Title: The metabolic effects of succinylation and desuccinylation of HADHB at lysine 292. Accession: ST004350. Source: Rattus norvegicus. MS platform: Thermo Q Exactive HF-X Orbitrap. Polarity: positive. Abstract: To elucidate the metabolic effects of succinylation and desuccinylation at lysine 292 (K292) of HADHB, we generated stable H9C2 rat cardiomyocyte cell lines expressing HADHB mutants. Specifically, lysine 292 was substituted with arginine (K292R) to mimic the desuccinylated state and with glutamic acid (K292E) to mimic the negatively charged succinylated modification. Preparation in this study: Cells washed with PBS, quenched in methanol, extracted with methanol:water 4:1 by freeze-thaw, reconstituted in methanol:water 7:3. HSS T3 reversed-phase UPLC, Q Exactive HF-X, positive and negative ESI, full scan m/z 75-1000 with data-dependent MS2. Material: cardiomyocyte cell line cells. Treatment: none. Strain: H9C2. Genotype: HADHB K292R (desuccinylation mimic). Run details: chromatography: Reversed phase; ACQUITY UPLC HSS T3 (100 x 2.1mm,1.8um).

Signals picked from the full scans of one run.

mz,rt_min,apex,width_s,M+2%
277.1274,5.30,2.0e6,4,-
133.0651,5.30,1.9e6,6,-
289.0478,5.30,1.5e6,4,-
346.2043,5.30,1.2e6,7,-
151.0754,5.30,1.1e6,5,-
299.1101,5.32,2.7e6,3,-
157.0493,5.32,1.2e6,5,-
142.0262,5.32,1.0e6,29,-
294.1556,5.32,8.6e5,3,-
307.2469,5.33,5.3e6,13,-
302.3063,5.33,4.6e6,7,-
137.1323,5.33,4.1e6,5,-
81.0703,5.33,2.9e6,7,-
324.2733,5.33,2.5e6,9,-
180.1022,5.33,1.7e6,5,-
104.0306,5.33,9.3e5,56,-
115.0948,5.33,8.0e5,34,-
171.1382,5.34,1.0e6,7,-
621.1903,5.34,9.2e5,12,-
308.2790,5.34,8.9e5,23,-
151.0618,5.34,8.4e5,56,-
217.9794,5.34,8.4e5,42,-
292.1535,5.35,9.8e6,4,-
213.1428,5.35,6.4e6,7,-
214.1805,5.35,4.4e6,7,-
425.2783,5.35,3.4e6,8,-
147.0807,5.35,1.8e6,5,-
196.0171,5.35,1.8e6,106,-
222.1121,5.35,1.4e6,6,-
331.2483,5.35,1.4e6,7,-
353.2309,5.35,1.1e6,8,-
251.1468,5.35,1.0e6,5,-
164.0667,5.35,9.4e5,19,-
167.1433,5.35,8.6e5,8,-
153.0406,5.35,8.3e5,22,-
201.1643,5.35,8.1e5,5,-
269.1568,5.37,2.4e6,4,-
526.2109,5.37,1.4e6,4,-
241.1434,5.37,1.3e6,4,-
253.1440,5.37,1.1e6,3,-
277.1784,5.37,1.1e6,6,-
274.2745,5.37,9.8e5,5,-
236.1620,5.37,8.8e5,6,-
381.0069,5.37,8.7e5,7,-
329.2303,5.38,5.7e6,10,-
261.1121,5.38,5.6e6,4,-
306.1697,5.38,4.6e6,4,-
289.2373,5.38,4.0e6,10,-
490.2607,5.38,3.8e6,8,-
286.9577,5.38,2.5e6,4,-
284.9597,5.38,2.2e6,3,-
275.1274,5.38,1.9e6,5,-
348.3116,5.38,1.5e6,6,-
293.1377,5.38,1.4e6,5,-
247.1334,5.38,1.3e6,5,-
389.2293,5.38,1.0e6,13,-
351.2730,5.39,6.5e6,13,-
267.1600,5.39,6.0e6,7,-
258.2214,5.39,5.5e6,7,-
373.2549,5.39,5.4e6,10,-
442.3376,5.39,2.2e6,6,-
761.5847,5.39,1.8e6,16,-
310.1642,5.39,1.8e6,4,-
249.1484,5.39,1.6e6,13,-
431.2060,5.39,1.6e6,14,-
94.5464,5.39,1.5e6,67,-
275.1425,5.39,1.1e6,7,-
207.1384,5.39,1.0e6,50,-
243.1018,5.39,1.0e6,4,-
165.1276,5.39,8.6e5,30,-
276.2328,5.40,4.8e6,8,-
301.0099,5.40,1.8e6,4,-
332.1886,5.40,1.1e6,7,-
243.2075,5.40,1.0e6,4,-
269.1746,5.40,8.5e5,22,-
217.1801,5.40,8.1e5,10,-
322.2580,5.42,1.1e7,4,-
251.1282,5.42,6.5e6,4,-
327.2142,5.42,6.3e6,4,-
163.0751,5.42,3.7e6,5,-
395.3003,5.42,2.0e6,6,-
135.0809,5.42,1.8e6,6,-
145.0648,5.42,1.7e6,7,-
233.1176,5.42,1.6e6,8,-
486.3625,5.42,1.6e6,5,-
122.5474,5.43,8.6e6,101,-
342.1735,5.43,2.5e6,3,-
417.2816,5.43,2.3e6,10,-
219.1012,5.43,2.3e6,4,-
83.0661,5.43,1.7e6,12,-
459.2650,5.43,9.9e5,6,-
230.1356,5.44,3.2e6,7,-
177.1272,5.44,2.8e6,5,-
530.3898,5.44,1.6e6,6,-
282.1520,5.44,1.3e6,16,-
720.5516,5.44,9.7e5,12,-
475.2832,5.44,8.7e5,10,-
93.0704,5.44,8.0e5,10,-
300.2903,5.45,5.2e6,8,-
759.9828,5.45,1.8e6,19,-
445.1855,5.47,1.5e6,7,-
113.0964,5.47,1.3e6,10,-
735.5766,5.47,9.2e5,7,-
359.2878,5.48,7.7e6,4,-
358.2810,5.48,2.3e6,4,-
224.0921,5.48,2.2e6,5,-
278.2321,5.48,1.7e6,7,-
511.2958,5.48,1.3e6,4,-
574.4142,5.48,1.3e6,5,-
372.1659,5.48,1.1e6,5,-
223.0639,5.48,1.1e6,43,-
168.1385,5.49,6.8e6,4,-
261.2060,5.49,4.3e6,7,-
368.2654,5.49,3.0e6,5,-
283.1877,5.49,2.2e6,10,-
253.1613,5.49,1.5e6,3,-
560.2440,5.49,1.3e6,7,-
96.9224,5.49,1.1e6,57,-
219.1379,5.49,9.8e5,5,-
285.2038,5.49,8.8e5,3,-
333.2634,5.50,8.1e6,10,-
592.2207,5.50,6.8e6,5,19
604.3238,5.50,4.0e6,13,-
292.2068,5.50,3.8e6,10,-
369.3037,5.50,2.3e6,10,-
351.2376,5.50,1.1e6,5,-
373.2202,5.50,9.2e5,5,-
601.3360,5.50,8.9e5,6,-
112.0508,5.50,8.4e5,10,-
310.2167,5.52,6.5e6,9,-
621.1903,5.52,1.4e6,6,-
215.9827,5.52,1.3e6,101,-
343.2854,5.52,1.1e6,4,-
185.1538,5.52,9.8e5,7,-
205.1590,5.52,9.6e5,5,-
412.3255,5.53,9.5e6,10,-
361.1779,5.53,5.0e6,7,-
412.2906,5.53,2.2e6,4,-
258.2064,5.53,1.5e6,4,-
202.9700,5.53,1.3e6,7,-
83.0666,5.53,1.2e6,23,-
348.0711,5.53,8.7e5,5,-
338.3414,5.53,8.5e5,3,-
327.2145,5.54,1.0e7,10,-
307.2476,5.54,5.1e6,4,-
289.2376,5.54,3.6e6,4,-
456.3157,5.54,2.9e6,5,-
479.1888,5.54,1.8e6,9,-
225.1851,5.54,1.2e6,8,-
115.0948,5.54,8.8e5,10,-
156.9907,5.55,8.1e6,91,-
311.2214,5.55,6.6e6,6,-
139.0177,5.55,6.1e6,208,-
263.1280,5.55,5.2e6,4,-
245.1163,5.55,4.3e6,4,-
456.3522,5.55,3.4e6,10,-
338.1428,5.55,3.0e6,6,-
590.2007,5.55,2.1e6,14,-
114.0168,5.55,2.0e6,75,-
217.1225,5.55,1.8e6,4,-
118.0472,5.55,1.8e6,32,-
167.1428,5.55,1.2e6,7,-
121.0234,5.55,1.1e6,34,-
171.0763,5.55,9.6e5,16,-
296.2570,5.57,2.7e6,7,-
141.9834,5.57,2.3e6,71,-
99.5126,5.57,1.3e6,27,-
122.0603,5.57,9.1e5,43,-
786.4513,5.58,3.8e6,7,-
91.5052,5.58,2.2e6,75,-
225.1488,5.58,2.1e6,6,-
110.0251,5.58,1.2e6,4,-
79.9903,5.58,1.2e6,19,-
180.0448,5.58,1.1e6,69,-
93.1408,5.58,9.8e5,42,-
340.2825,5.59,9.2e6,7,-
166.1230,5.59,8.6e6,4,-
152.1068,5.59,7.2e6,4,-
79.5734,5.59,6.1e6,8,-
429.1891,5.59,5.8e6,4,-
79.5762,5.59,4.5e6,8,-
167.1065,5.59,2.6e6,8,-
223.0963,5.59,2.4e6,6,-
222.0554,5.59,2.2e6,84,-
195.1228,5.59,1.9e6,31,-
293.2100,5.59,1.8e6,19,-
400.7651,5.59,1.4e6,7,-
79.8245,5.59,1.4e6,6,-
419.3162,5.59,9.9e5,28,-
150.0911,5.59,8.0e5,4,-
371.2389,5.60,7.2e6,10,-
256.2637,5.60,7.0e6,9,-
351.2731,5.60,5.9e6,4,-
183.0104,5.60,1.3e6,41,-
123.0407,5.60,1.3e6,207,-
111.5413,5.60,1.2e6,18,-
99.0807,5.60,1.0e6,7,-
227.1261,5.62,9.5e6,10,-
233.1044,5.62,6.7e6,5,-
222.1697,5.62,6.2e6,8,-
334.2943,5.62,5.4e6,8,-
229.1331,5.62,4.9e6,4,-
211.1234,5.62,4.2e6,5,-
129.0703,5.62,4.1e6,4,-
158.9864,5.62,3.5e6,93,-
256.1804,5.62,1.8e6,4,-
328.2176,5.62,1.8e6,13,-
966.7228,5.62,1.3e6,14,-
164.0666,5.62,1.1e6,13,-
310.1135,5.62,1.0e6,85,-
211.1334,5.62,9.8e5,8,-
235.1910,5.63,4.7e6,4,-
252.2170,5.63,2.4e6,3,-
257.1719,5.63,2.4e6,4,-
395.3003,5.63,2.1e6,7,-
759.8364,5.63,2.0e6,15,-
418.2618,5.63,1.9e6,9,-
413.3298,5.63,1.7e6,4,-
90.5828,5.63,1.3e6,8,-
242.2842,5.63,1.3e6,20,-
101.0714,5.63,1.1e6,29,-
212.2377,5.63,1.1e6,5,-
121.0285,5.63,1.0e6,10,-
378.3224,5.63,1.0e6,5,-
79.8268,5.63,9.7e5,8,-
115.9646,5.63,9.1e5,20,-
384.3090,5.64,1.1e7,8,-
411.3148,5.64,3.8e6,9,-
415.2671,5.64,3.4e6,11,-
181.0150,5.64,2.7e6,76,-
179.1433,5.64,2.1e6,15,-
133.5302,5.64,2.0e6,38,-
601.3360,5.64,1.2e6,20,-
126.0219,5.64,1.1e6,10,-
199.0013,5.65,1.1e7,73,-
285.2889,5.65,8.2e6,11,-
221.1541,5.65,2.9e6,5,-
217.1440,5.65,2.9e6,4,-
748.5198,5.65,1.9e6,9,-
223.1696,5.65,1.9e6,14,-
90.5797,5.65,1.8e6,8,-
966.4969,5.65,1.3e6,9,-
136.1122,5.65,1.1e6,4,-
357.0487,5.65,9.8e5,5,-
428.3356,5.67,4.7e6,8,-
200.9962,5.67,4.2e6,74,-
454.3376,5.67,3.8e6,10,-
199.1689,5.67,3.4e6,11,-
467.3319,5.67,1.2e6,18,-
102.0384,5.67,1.1e6,15,-
151.0614,5.67,9.9e5,6,-
113.0964,5.67,9.8e5,17,-
271.2274,5.67,9.1e5,8,-
363.3020,5.67,9.0e5,5,-
113.0170,5.68,4.7e6,81,-
120.0256,5.68,2.7e6,64,-
269.1566,5.68,1.8e6,4,-
95.0444,5.68,1.7e6,58,-
205.1589,5.68,1.4e6,9,-
759.9825,5.68,1.3e6,6,-
175.1112,5.68,9.8e5,5,-
89.0238,5.68,9.3e5,16,-
171.1381,5.68,8.1e5,5,-
109.1016,5.69,7.3e6,12,-
307.2471,5.69,5.7e6,5,-
329.2315,5.69,5.5e6,5,-
279.2165,5.69,5.0e6,3,-
296.2426,5.69,3.0e6,4,-
283.1877,5.69,2.8e6,3,-
111.5190,5.69,2.2e6,15,-
313.1991,5.69,2.0e6,7,-
261.2058,5.69,1.6e6,5,-
146.0812,5.69,1.4e6,20,-
123.0495,5.69,1.3e6,19,-
197.1535,5.69,1.2e6,11,-
450.3783,5.70,1.0e7,9,-
94.0457,5.70,9.6e6,155,-
90.5074,5.70,5.1e6,80,-
393.2838,5.70,4.4e6,10,-
494.4059,5.70,3.7e6,7,-
291.2171,5.70,3.4e6,5,-
102.5359,5.70,3.2e6,177,-
636.2952,5.70,2.6e6,9,-
308.2431,5.70,2.0e6,5,-
522.2286,5.70,1.5e6,9,-
207.1742,5.70,1.3e6,8,-
624.3938,5.70,1.3e6,5,-
181.1588,5.70,1.1e6,22,-
522.3567,5.70,8.8e5,7,-
127.0755,5.70,8.3e5,14,-
192.1381,5.72,9.5e6,4,-
343.2952,5.72,7.8e6,4,-
111.5227,5.72,7.0e6,72,-
272.2582,5.72,5.4e6,10,-
240.2323,5.72,4.6e6,5,-
322.0782,5.72,4.5e6,3,-
299.0619,5.72,4.3e6,5,-
297.1334,5.72,3.1e6,7,-
120.9663,5.72,1.3e6,85,-
241.1045,5.72,1.2e6,17,-
224.6913,5.72,1.2e6,5,-
447.2004,5.73,3.8e6,3,-
117.1023,5.73,3.4e6,337,-
145.0648,5.73,3.1e6,4,-
112.5199,5.73,3.1e6,71,-
725.5296,5.73,1.5e6,14,-
343.1881,5.73,1.4e6,3,-
538.4310,5.73,1.2e6,6,-
344.2624,5.73,1.1e6,14,-
93.0704,5.73,8.3e5,7,-
351.2729,5.74,8.7e6,4,-
327.2146,5.74,8.6e6,4,-
333.2633,5.74,7.1e6,4,-
373.2553,5.74,4.2e6,5,-
293.1384,5.74,3.6e6,4,-
368.3007,5.74,3.2e6,5,-
253.1440,5.74,3.0e6,4,-
207.1384,5.74,2.0e6,5,-
186.2215,5.74,2.0e6,13,-
133.0328,5.74,1.5e6,26,-
165.0513,5.74,1.4e6,75,-
235.1329,5.74,1.4e6,7,-
207.0169,5.74,9.1e5,9,-
412.3261,5.75,6.0e6,5,-
395.2999,5.75,2.5e6,4,-
317.1950,5.75,1.9e6,5,-
306.2350,5.75,1.0e6,3,-
173.0787,5.75,8.6e5,10,-
95.0862,5.77,8.9e6,10,-
377.2900,5.77,3.0e6,4,-
183.1743,5.77,1.9e6,7,-
417.2821,5.77,1.7e6,4,-
165.1640,5.77,1.6e6,10,-
183.5880,5.77,1.2e6,6,-
284.9726,5.77,8.9e5,21,-
211.1695,5.78,1.1e7,6,-
229.1794,5.78,9.7e6,7,-
193.1587,5.78,8.5e6,6,-
181.1222,5.78,8.5e6,4,-
175.1483,5.78,6.6e6,7,-
199.1326,5.78,4.2e6,5,-
313.2359,5.78,2.4e6,11,-
751.5418,5.78,2.3e6,16,-
279.0940,5.78,2.2e6,3,-
283.1009,5.78,2.0e6,5,-
266.1514,5.78,1.6e6,5,-
149.1325,5.78,1.6e6,46,-
195.5645,5.78,1.2e6,5,-
399.7653,5.78,9.9e5,6,-
204.1013,5.78,9.0e5,4,-
104.0306,5.78,9.0e5,10,-
371.2398,5.79,6.0e6,5,-
254.2480,5.79,2.1e6,11,-
387.2136,5.79,1.7e6,6,-
295.2273,5.79,1.6e6,12,-
184.1696,5.79,1.0e6,6,-
163.1120,5.79,1.0e6,9,-
500.3779,5.80,3.1e6,6,-
588.4324,5.80,1.4e6,4,-
239.1638,5.80,1.2e6,11,-
170.1541,5.80,9.9e5,5,-
132.5313,5.82,8.8e6,71,-
288.2531,5.82,3.6e6,6,-
132.0356,5.82,2.6e6,57,-
544.4084,5.82,1.4e6,5,-
542.2332,5.82,1.3e6,9,-
93.1408,5.82,9.4e5,13,-
79.9904,5.83,1.4e6,16,-
136.9403,5.83,1.3e6,30,-
139.9878,5.84,5.7e6,74,-
611.1828,5.84,1.3e6,19,-
203.1797,5.84,1.1e6,11,-
342.1905,5.85,4.8e6,4,-
145.0648,5.85,4.3e6,5,-
368.2551,5.85,3.9e6,4,-
283.1876,5.85,3.6e6,4,-
109.0227,5.85,3.0e6,227,-
414.3312,5.85,2.2e6,13,-
243.1955,5.85,1.5e6,5,-
198.1855,5.85,1.5e6,4,-
177.0911,5.85,1.4e6,3,-
731.5349,5.85,1.0e6,8,-
295.1897,5.85,9.0e5,7,-
143.1070,5.85,8.8e5,18,-
269.2109,5.87,5.7e6,10,-
351.2148,5.87,1.9e6,5,-
237.1487,5.87,1.8e6,7,-
83.0665,5.87,1.7e6,9,-
219.1379,5.87,1.5e6,5,-
112.8959,5.87,1.5e6,80,-
296.1311,5.87,1.2e6,5,-
261.2063,5.87,1.1e6,6,-
445.1856,5.87,1.0e6,4,-
768.5560,5.87,9.2e5,11,-
113.0600,5.87,9.2e5,11,-
81.0453,5.87,8.8e5,6,-
347.2994,5.88,6.3e6,7,-
278.1750,5.88,6.1e6,4,-
254.2108,5.88,5.9e6,4,-
272.2214,5.88,4.6e6,4,-
